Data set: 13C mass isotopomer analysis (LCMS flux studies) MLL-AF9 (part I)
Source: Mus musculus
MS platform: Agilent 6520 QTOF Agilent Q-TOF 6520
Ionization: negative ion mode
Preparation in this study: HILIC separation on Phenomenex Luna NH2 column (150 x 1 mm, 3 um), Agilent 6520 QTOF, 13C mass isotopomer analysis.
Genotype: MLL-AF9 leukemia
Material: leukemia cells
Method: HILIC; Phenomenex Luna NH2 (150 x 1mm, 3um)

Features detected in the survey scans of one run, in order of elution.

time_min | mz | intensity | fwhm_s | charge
2.60 | 839.491 | 1.9e3 | 5 | -
2.60 | 833.539 | 1.6e3 | 9 | -
2.60 | 635.466 | 1.2e3 | 17 | -
2.62 | 810.537 | 4.6e3 | 30 | -
2.62 | 323.189 | 3.9e3 | 5 | -
2.62 | 686.436 | 2.9e3 | 13 | 1
2.62 | 836.549 | 2.1e3 | 19 | -
2.64 | 835.534 | 2.8e3 | 11 | -
2.64 | 708.481 | 2.7e3 | 16 | -
2.64 | 834.554 | 2.4e3 | 7 | -
2.64 | 809.547 | 2.4e3 | 9 | -
2.65 | 397.225 | 3.6e3 | 6 | -
2.65 | 250.144 | 2.5e3 | 6 | -
2.65 | 443.237 | 1.7e3 | 13 | -
2.65 | 800.501 | 1.4e3 | 27 | 1
2.67 | 815.486 | 3.8e3 | 8 | -
2.67 | 811.536 | 2.9e3 | 24 | 1
2.67 | 685.435 | 2.7e3 | 21 | -
2.67 | 172.957 | 2.0e3 | 101 | -
2.69 | 710.454 | 3.7e3 | 19 | 1
2.69 | 686.445 | 2.8e3 | 14 | -
2.69 | 837.541 | 1.9e3 | 16 | 1
2.69 | 734.503 | 1.5e3 | 17 | -
2.69 | 230.985 | 1.4e3 | 25 | -
2.69 | 417.209 | 1.3e3 | 7 | -
2.69 | 130.992 | 1.3e3 | 38 | -
2.70 | 785.524 | 2.1e3 | 23 | -
2.70 | 787.519 | 2.1e3 | 22 | -
2.70 | 420.090 | 2.0e3 | 6 | -
2.70 | 834.569 | 2.0e3 | 6 | -
2.70 | 687.605 | 1.3e3 | 28 | 1
2.70 | 860.596 | 1.3e3 | 12 | -
2.70 | 249.973 | 1.3e3 | 22 | -
2.72 | 302.065 | 5.7e3 | 30 | -
2.72 | 786.520 | 2.3e3 | 37 | -
2.72 | 709.487 | 1.2e3 | 24 | -
2.74 | 271.097 | 2.6e3 | 16 | -
2.74 | 583.267 | 2.1e3 | 8 | 1
2.74 | 509.218 | 2.0e3 | 8 | -
2.75 | 766.504 | 2.9e3 | 9 | -
2.75 | 737.478 | 2.0e3 | 22 | -
2.75 | 813.535 | 1.6e3 | 23 | -
2.75 | 470.328 | 1.5e3 | 9 | -
2.75 | 761.507 | 1.4e3 | 31 | -
2.75 | 383.139 | 1.3e3 | 8 | -
2.77 | 765.472 | 5.3e3 | 11 | -
2.77 | 472.345 | 2.8e3 | 9 | -
2.77 | 526.290 | 2.7e3 | 10 | 1
2.77 | 528.305 | 2.1e3 | 8 | 1
2.77 | 328.184 | 1.5e3 | 8 | -
2.77 | 232.923 | 1.4e3 | 25 | -
2.79 | 569.254 | 5.1e3 | 8 | 1
2.79 | 486.298 | 2.0e3 | 7 | -
2.79 | 823.579 | 1.9e3 | 31 | -
2.79 | 251.131 | 1.5e3 | 8 | -
2.79 | 674.507 | 1.4e3 | 7 | -
2.80 | 406.262 | 6.0e3 | 9 | 1
2.80 | 736.471 | 4.3e3 | 22 | -
2.80 | 303.231 | 3.7e3 | 9 | 1
2.80 | 435.323 | 1.6e3 | 14 | -
2.82 | 768.514 | 3.2e3 | 8 | -
2.82 | 520.256 | 2.7e3 | 13 | -
2.82 | 760.512 | 2.3e3 | 29 | -
2.82 | 558.240 | 2.1e3 | 8 | -
2.82 | 590.446 | 2.0e3 | 11 | -
2.82 | 834.579 | 1.9e3 | 21 | -
2.82 | 446.337 | 1.7e3 | 5 | -
2.82 | 602.439 | 1.5e3 | 11 | -
2.82 | 741.475 | 1.4e3 | 12 | -
2.82 | 369.126 | 1.3e3 | 8 | -
2.84 | 391.280 | 3.1e3 | 11 | -
2.84 | 534.240 | 1.4e3 | 11 | -
2.84 | 466.121 | 1.4e3 | 8 | -
2.84 | 307.158 | 1.3e3 | 8 | -
2.85 | 390.268 | 5.0e3 | 10 | -
2.85 | 504.307 | 3.7e3 | 10 | 1
2.85 | 899.589 | 2.6e3 | 7 | 1
2.85 | 536.246 | 2.3e3 | 11 | -
2.85 | 321.173 | 1.6e3 | 10 | -
2.85 | 283.046 | 1.6e3 | 25 | -
2.85 | 913.571 | 1.6e3 | 6 | 1
2.85 | 937.569 | 1.3e3 | 7 | -
2.87 | 915.585 | 2.7e3 | 7 | 1
2.87 | 304.063 | 2.5e3 | 28 | -
2.87 | 239.236 | 1.6e3 | 11 | -
2.87 | 789.526 | 1.5e3 | 26 | -
2.87 | 291.194 | 1.2e3 | 8 | -
2.89 | 196.037 | 6.1e3 | 13 | -
2.89 | 873.575 | 4.5e3 | 8 | 1
2.89 | 541.228 | 4.2e3 | 7 | 1
2.89 | 451.316 | 3.1e3 | 5 | -
2.89 | 516.342 | 3.0e3 | 13 | 1
2.89 | 943.614 | 2.7e3 | 9 | 1
2.89 | 805.507 | 2.2e3 | 12 | -
2.89 | 237.115 | 1.8e3 | 13 | -
2.89 | 388.251 | 1.7e3 | 9 | -
2.89 | 434.267 | 1.4e3 | 8 | -
2.90 | 490.331 | 5.2e3 | 12 | 1
2.90 | 282.041 | 5.0e3 | 25 | -
2.90 | 889.568 | 4.0e3 | 8 | 1
2.90 | 901.603 | 3.8e3 | 8 | 1
2.90 | 959.611 | 2.0e3 | 9 | 1
2.90 | 323.169 | 1.9e3 | 9 | -
2.90 | 474.364 | 1.9e3 | 10 | -
2.90 | 939.580 | 1.6e3 | 11 | 1
2.90 | 141.017 | 1.3e3 | 47 | -
2.92 | 510.233 | 4.8e3 | 12 | 1
2.92 | 534.354 | 2.8e3 | 10 | -
2.92 | 140.012 | 2.7e3 | 11 | -
2.92 | 691.454 | 1.8e3 | 11 | 1
2.92 | 931.591 | 1.4e3 | 4 | -
2.92 | 875.588 | 1.4e3 | 10 | 1
2.92 | 920.613 | 1.3e3 | 8 | -
2.92 | 957.593 | 1.3e3 | 7 | 1
2.92 | 616.460 | 1.3e3 | 10 | -
2.94 | 945.629 | 5.5e3 | 9 | 1
2.94 | 362.236 | 1.6e3 | 7 | -
2.94 | 905.567 | 1.6e3 | 7 | 1
2.94 | 245.059 | 1.5e3 | 8 | -
2.94 | 253.215 | 1.3e3 | 9 | -
2.95 | 554.240 | 2.6e3 | 14 | -
2.95 | 574.449 | 2.3e3 | 13 | 1
2.95 | 903.608 | 1.5e3 | 7 | -
2.95 | 200.054 | 1.3e3 | 23 | -
2.97 | 522.273 | 4.0e3 | 8 | -
2.97 | 919.612 | 2.7e3 | 11 | -
2.97 | 309.155 | 1.5e3 | 9 | -
2.99 | 223.099 | 2.6e3 | 12 | -
2.99 | 378.231 | 2.0e3 | 14 | -
3.00 | 618.476 | 5.5e3 | 14 | 1
3.00 | 424.248 | 2.8e3 | 11 | -
3.00 | 277.178 | 1.4e3 | 7 | -
3.00 | 227.201 | 1.3e3 | 19 | -
3.02 | 508.337 | 3.6e3 | 24 | -
3.02 | 564.352 | 1.5e3 | 17 | -
3.02 | 731.502 | 1.4e3 | 14 | -
3.04 | 359.289 | 2.1e3 | 12 | -
3.05 | 249.149 | 4.5e3 | 12 | -
3.05 | 730.509 | 2.2e3 | 20 | -
3.05 | 499.361 | 1.9e3 | 12 | -
3.05 | 536.353 | 1.7e3 | 8 | -
3.05 | 357.283 | 1.4e3 | 8 | -
3.05 | 404.241 | 1.4e3 | 11 | -
3.05 | 754.531 | 1.3e3 | 8 | -
3.07 | 363.210 | 4.7e3 | 10 | -
3.07 | 535.343 | 3.5e3 | 12 | -
3.07 | 372.265 | 1.8e3 | 9 | -
3.07 | 756.521 | 1.7e3 | 33 | -
3.09 | 368.256 | 3.3e3 | 12 | -
3.09 | 379.319 | 3.1e3 | 8 | 1
3.09 | 808.554 | 2.5e3 | 12 | -
3.09 | 510.348 | 1.9e3 | 16 | -
3.09 | 766.538 | 1.8e3 | 13 | -
3.09 | 356.265 | 1.4e3 | 8 | -
3.09 | 521.324 | 1.3e3 | 14 | -
3.10 | 506.324 | 3.6e3 | 26 | 1
3.10 | 710.497 | 2.3e3 | 11 | -
3.10 | 415.298 | 2.0e3 | 13 | -
3.10 | 311.161 | 1.4e3 | 5 | -
3.10 | 245.049 | 1.3e3 | 13 | -
3.12 | 358.242 | 5.9e3 | 11 | -
3.12 | 406.254 | 5.7e3 | 10 | 1
3.12 | 195.068 | 4.5e3 | 11 | -
3.12 | 445.128 | 2.1e3 | 32 | -
3.12 | 711.501 | 2.0e3 | 36 | -
3.12 | 757.508 | 1.9e3 | 13 | -
3.12 | 507.318 | 1.9e3 | 9 | -
3.12 | 733.553 | 1.7e3 | 12 | -
3.12 | 215.030 | 1.7e3 | 9 | -
3.12 | 763.506 | 1.7e3 | 38 | -
3.12 | 396.275 | 1.7e3 | 9 | -
3.12 | 378.226 | 1.6e3 | 8 | -
3.12 | 364.212 | 1.4e3 | 7 | -
3.12 | 407.153 | 1.3e3 | 5 | -
3.14 | 709.503 | 4.0e3 | 32 | -
3.14 | 335.293 | 3.8e3 | 11 | 1
3.14 | 588.466 | 2.9e3 | 13 | 1
3.14 | 536.364 | 1.8e3 | 14 | -
3.14 | 786.529 | 1.6e3 | 28 | -
3.15 | 736.511 | 5.9e3 | 35 | 1
3.15 | 325.277 | 5.6e3 | 9 | -
3.15 | 353.307 | 3.2e3 | 12 | -
3.15 | 342.244 | 2.4e3 | 11 | -
3.15 | 343.244 | 1.8e3 | 9 | -
3.15 | 323.263 | 1.7e3 | 14 | -
3.15 | 733.543 | 1.6e3 | 22 | 1
3.15 | 425.331 | 1.5e3 | 7 | -
3.15 | 825.572 | 1.3e3 | 13 | -
3.15 | 519.354 | 1.3e3 | 25 | -
3.17 | 339.208 | 4.6e3 | 14 | -
3.17 | 522.317 | 3.7e3 | 11 | 1
3.17 | 381.338 | 3.0e3 | 12 | 1
3.17 | 397.298 | 2.9e3 | 13 | -
3.17 | 518.358 | 2.8e3 | 21 | -
3.17 | 289.058 | 2.1e3 | 40 | -
3.17 | 367.353 | 1.7e3 | 10 | -
3.17 | 350.200 | 1.5e3 | 12 | -
3.17 | 809.558 | 1.3e3 | 8 | -
3.19 | 443.326 | 4.7e3 | 11 | 1
3.19 | 544.375 | 3.3e3 | 17 | 1
3.19 | 341.216 | 2.7e3 | 5 | -
3.19 | 445.334 | 1.9e3 | 14 | -
3.19 | 767.508 | 1.4e3 | 29 | -
3.19 | 509.339 | 1.3e3 | 12 | -
3.20 | 512.333 | 4.7e3 | 13 | 1
3.20 | 409.363 | 1.9e3 | 10 | -
3.20 | 377.238 | 1.7e3 | 13 | -
3.20 | 834.565 | 1.4e3 | 11 | -
3.20 | 703.535 | 1.4e3 | 7 | -
3.22 | 493.337 | 3.1e3 | 18 | -
3.22 | 337.309 | 3.0e3 | 13 | 1
3.22 | 271.227 | 2.9e3 | 16 | -
3.22 | 738.504 | 2.8e3 | 9 | -
3.22 | 685.592 | 2.6e3 | 8 | -
3.22 | 359.119 | 2.1e3 | 8 | -
3.22 | 317.221 | 1.9e3 | 12 | -
3.22 | 479.290 | 1.9e3 | 8 | -
3.22 | 295.261 | 1.6e3 | 15 | -
3.22 | 836.572 | 1.5e3 | 20 | -
3.22 | 777.564 | 1.5e3 | 14 | -
3.22 | 381.245 | 1.3e3 | 10 | -
3.22 | 788.523 | 1.3e3 | 20 | -
3.24 | 689.427 | 4.7e3 | 12 | 1
3.24 | 297.274 | 3.9e3 | 9 | -
3.24 | 693.468 | 3.5e3 | 16 | -
3.24 | 398.307 | 2.0e3 | 16 | -
3.24 | 466.151 | 1.9e3 | 13 | -
3.24 | 722.504 | 1.5e3 | 29 | -
3.24 | 687.419 | 1.4e3 | 8 | -
3.25 | 495.349 | 5.5e3 | 12 | 1
3.25 | 409.269 | 3.8e3 | 17 | 1
3.25 | 181.055 | 2.1e3 | 13 | -
3.25 | 289.061 | 1.9e3 | 11 | -
3.25 | 494.331 | 1.7e3 | 5 | -
3.25 | 759.556 | 1.7e3 | 7 | -
3.27 | 465.158 | 5.4e3 | 35 | -
3.27 | 280.050 | 4.4e3 | 25 | -
3.27 | 383.351 | 4.2e3 | 17 | 1
3.27 | 569.370 | 2.1e3 | 8 | 1
3.27 | 301.216 | 1.8e3 | 14 | -
3.27 | 386.275 | 1.8e3 | 7 | -
3.27 | 345.092 | 1.8e3 | 25 | -
3.27 | 718.476 | 1.6e3 | 16 | -
3.27 | 665.437 | 1.6e3 | 13 | 1
3.27 | 277.215 | 1.4e3 | 14 | -
3.29 | 691.451 | 2.7e3 | 16 | 1
3.29 | 121.029 | 2.5e3 | 18 | -
3.29 | 258.240 | 1.5e3 | 11 | -
3.29 | 758.514 | 1.5e3 | 15 | -
3.30 | 467.320 | 5.8e3 | 11 | 1
3.30 | 735.521 | 5.0e3 | 28 | -
3.30 | 661.396 | 3.2e3 | 12 | 1
3.30 | 792.570 | 2.4e3 | 42 | -
3.30 | 791.568 | 2.0e3 | 22 | -
3.30 | 474.385 | 2.0e3 | 28 | -
3.30 | 419.324 | 1.9e3 | 32 | -
3.30 | 710.507 | 1.8e3 | 18 | -
3.30 | 293.182 | 1.6e3 | 15 | -
3.30 | 286.098 | 1.5e3 | 29 | -
3.30 | 687.407 | 1.4e3 | 5 | -
3.30 | 337.231 | 1.4e3 | 11 | -
3.30 | 778.528 | 1.4e3 | 11 | -
3.30 | 367.346 | 1.4e3 | 19 | -
3.32 | 808.540 | 2.4e3 | 18 | -
3.32 | 463.321 | 1.6e3 | 9 | -
3.32 | 259.245 | 1.5e3 | 12 | -
3.32 | 491.324 | 1.4e3 | 15 | -
3.32 | 858.611 | 1.4e3 | 32 | -
3.32 | 232.923 | 1.4e3 | 35 | -
3.34 | 134.047 | 2.5e3 | 18 | -
3.34 | 267.231 | 1.9e3 | 9 | -
3.34 | 807.561 | 1.7e3 | 11 | -
3.35 | 351.219 | 6.1e3 | 14 | 1
3.35 | 661.526 | 2.2e3 | 30 | -
3.35 | 345.260 | 1.9e3 | 15 | -
3.35 | 777.558 | 1.8e3 | 96 | -
3.35 | 477.256 | 1.5e3 | 14 | -
3.35 | 388.826 | 1.3e3 | 53 | -
3.37 | 403.311 | 3.6e3 | 15 | -
3.37 | 490.320 | 3.4e3 | 15 | -
3.37 | 427.324 | 3.2e3 | 16 | 1
3.37 | 816.574 | 1.4e3 | 14 | -
3.39 | 279.159 | 3.2e3 | 11 | -
3.39 | 239.127 | 3.2e3 | 14 | -
3.39 | 838.535 | 2.0e3 | 36 | -
3.39 | 494.356 | 1.8e3 | 11 | -
3.39 | 809.541 | 1.4e3 | 14 | -
3.39 | 559.304 | 1.3e3 | 14 | -
3.40 | 702.535 | 3.9e3 | 85 | -
3.40 | 888.536 | 2.0e3 | 20 | -
3.40 | 195.138 | 1.7e3 | 14 | -
3.40 | 807.575 | 1.6e3 | 22 | -
3.40 | 754.536 | 1.5e3 | 44 | -
3.42 | 441.277 | 2.2e3 | 13 | -
3.42 | 535.304 | 1.8e3 | 17 | -
3.42 | 558.305 | 1.3e3 | 6 | -
3.44 | 473.383 | 5.8e3 | 34 | -
3.44 | 258.061 | 3.0e3 | 6 | -
3.44 | 245.043 | 2.5e3 | 33 | -
3.44 | 782.538 | 2.1e3 | 35 | 1
3.44 | 409.369 | 1.5e3 | 18 | 1
3.45 | 847.628 | 3.7e3 | 49 | 1
3.45 | 258.058 | 3.3e3 | 19 | -
3.45 | 391.354 | 2.3e3 | 19 | -
3.45 | 167.037 | 2.1e3 | 13 | -
3.47 | 779.527 | 2.1e3 | 21 | -
3.47 | 445.130 | 2.0e3 | 53 | -
3.47 | 533.287 | 1.8e3 | 16 | -
3.47 | 713.188 | 1.5e3 | 33 | -
3.47 | 675.497 | 1.5e3 | 20 | -
3.47 | 375.304 | 1.4e3 | 7 | -
3.49 | 713.473 | 5.8e3 | 24 | -
3.49 | 215.032 | 3.3e3 | 48 | -
3.49 | 447.134 | 2.7e3 | 14 | -
3.49 | 445.347 | 1.8e3 | 21 | -
3.49 | 368.250 | 1.6e3 | 15 | -
3.50 | 846.638 | 4.5e3 | 51 | -
3.50 | 531.272 | 4.3e3 | 15 | -
3.50 | 449.221 | 2.6e3 | 14 | -
3.50 | 474.388 | 1.9e3 | 15 | -
3.50 | 829.286 | 1.5e3 | 97 | -
3.50 | 784.526 | 1.4e3 | 20 | -
3.50 | 619.438 | 1.4e3 | 22 | -
3.50 | 218.042 | 1.3e3 | 45 | -
3.52 | 353.048 | 6.2e3 | 15 | 1
3.52 | 714.474 | 5.5e3 | 29 | 1
3.52 | 447.337 | 3.1e3 | 16 | 1
3.52 | 759.531 | 3.1e3 | 23 | 1
3.52 | 733.531 | 1.9e3 | 20 | -
3.52 | 791.572 | 1.8e3 | 14 | -
3.52 | 816.562 | 1.6e3 | 9 | -
3.52 | 517.148 | 1.5e3 | 98 | -
3.52 | 706.507 | 1.3e3 | 62 | -
3.52 | 671.620 | 1.3e3 | 59 | -
3.54 | 413.247 | 2.4e3 | 14 | -
3.54 | 758.530 | 2.4e3 | 64 | -
3.54 | 193.053 | 2.3e3 | 17 | -
3.54 | 677.546 | 1.9e3 | 36 | -
3.54 | 818.603 | 1.4e3 | 12 | -
3.54 | 889.544 | 1.4e3 | 32 | -
3.54 | 368.246 | 1.3e3 | 13 | -
3.55 | 532.281 | 1.5e3 | 22 | -
3.55 | 261.055 | 1.3e3 | 47 | -
3.57 | 888.556 | 2.0e3 | 31 | -
3.59 | 319.227 | 2.4e3 | 18 | -
3.59 | 687.407 | 1.7e3 | 26 | -
3.59 | 820.577 | 1.5e3 | 16 | -
3.59 | 791.556 | 1.5e3 | 6 | -
3.59 | 732.517 | 1.4e3 | 27 | -
3.60 | 686.604 | 2.5e3 | 31 | 1
3.60 | 786.535 | 1.2e3 | 15 | 1
3.62 | 762.525 | 4.9e3 | 29 | 1
3.62 | 812.542 | 1.9e3 | 25 | 1
3.62 | 785.531 | 1.5e3 | 50 | -
3.64 | 790.543 | 2.6e3 | 7 | -
3.64 | 469.295 | 2.0e3 | 20 | -
3.64 | 383.288 | 1.8e3 | 5 | -
3.64 | 355.201 | 1.6e3 | 19 | -
3.65 | 864.537 | 5.1e3 | 39 | -
3.65 | 481.256 | 3.0e3 | 18 | -
3.65 | 768.548 | 3.0e3 | 97 | -
3.65 | 716.508 | 1.2e3 | 32 | -
3.67 | 299.257 | 4.3e3 | 21 | 1
3.67 | 816.537 | 1.7e3 | 5 | -
3.67 | 849.608 | 1.3e3 | 7 | -
3.69 | 789.519 | 2.4e3 | 23 | -
3.69 | 666.603 | 1.6e3 | 41 | -
3.69 | 395.092 | 1.5e3 | 81 | -
3.70 | 865.538 | 3.0e3 | 36 | -
3.70 | 838.551 | 2.1e3 | 31 | 1
3.70 | 688.485 | 1.7e3 | 23 | -
3.70 | 388.823 | 1.4e3 | 40 | -
3.72 | 335.231 | 1.5e3 | 18 | -
3.74 | 484.355 | 2.0e3 | 7 | -
3.74 | 723.511 | 1.7e3 | 49 | -
3.74 | 358.129 | 1.3e3 | 18 | -
3.75 | 765.507 | 5.7e3 | 53 | -
3.75 | 788.522 | 4.7e3 | 42 | 1
3.75 | 767.510 | 2.6e3 | 33 | -
3.75 | 295.227 | 2.0e3 | 8 | -
3.77 | 780.525 | 4.2e3 | 46 | 1
3.77 | 814.528 | 3.9e3 | 59 | 1
3.77 | 244.162 | 1.5e3 | 20 | -
3.79 | 389.297 | 2.6e3 | 62 | -
3.79 | 200.172 | 1.6e3 | 18 | -
3.80 | 806.549 | 3.9e3 | 23 | 1
3.80 | 866.533 | 2.7e3 | 42 | -
3.80 | 284.089 | 2.6e3 | 31 | -
3.80 | 299.199 | 1.5e3 | 16 | -
3.80 | 841.537 | 1.3e3 | 9 | -
3.80 | 353.341 | 1.2e3 | 24 | -
3.82 | 309.172 | 5.0e3 | 22 | -
3.82 | 722.505 | 3.9e3 | 37 | -
3.82 | 463.353 | 2.4e3 | 19 | -
3.82 | 271.148 | 1.6e3 | 15 | -
3.84 | 359.119 | 3.9e3 | 13 | -
3.84 | 484.362 | 1.8e3 | 16 | -
3.84 | 468.315 | 1.3e3 | 33 | -
3.85 | 766.508 | 5.5e3 | 51 | -
3.85 | 257.174 | 2.4e3 | 19 | -
